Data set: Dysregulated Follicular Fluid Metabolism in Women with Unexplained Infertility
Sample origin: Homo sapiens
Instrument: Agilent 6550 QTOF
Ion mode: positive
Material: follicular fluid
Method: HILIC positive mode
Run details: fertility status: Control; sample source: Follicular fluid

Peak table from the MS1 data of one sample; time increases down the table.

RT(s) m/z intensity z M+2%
31 323.1740 1.9e3 - -
31 604.5653 1.2e3 - -
31 479.2959 1.0e3 - -
37 283.1712 1.5e3 - -
37 323.1972 1.3e3 - -
37 816.3808 1.0e3 - -
41 291.0845 1.5e3 - -
41 174.1225 8.9e2 - -
46 390.1601 1.1e3 - -
46 678.4830 9.3e2 - -
51 406.2150 1.3e3 - -
51 123.0537 1.1e3 - -
55 326.3745 4.3e3 - -
59 332.3276 6.4e3 - -
59 721.5014 5.0e3 - -
59 256.2966 3.9e3 - -
63 458.3419 8.0e3 - -
63 429.3131 7.6e3 - -
63 658.5029 7.0e3 - -
63 540.4410 6.8e3 - -
63 702.5290 5.6e3 - -
63 424.3586 5.4e3 - -
63 688.5133 5.3e3 - -
63 732.5393 4.7e3 - -
63 628.4935 4.3e3 - -
63 571.4524 4.2e3 - -
63 672.5186 3.7e3 - -
66 463.2980 7.9e3 - -
66 501.3742 5.9e3 - -
66 526.3559 4.8e3 - -
66 531.3825 4.4e3 - -
66 257.1978 3.7e3 - -
66 365.1841 3.5e3 - -
69 608.3799 8.2e3 - -
69 289.2897 8.2e3 - -
69 286.3068 7.5e3 - -
69 408.2990 6.9e3 - -
69 362.7552 6.4e3 - -
69 256.2603 6.4e3 - -
69 652.4047 6.4e3 - -
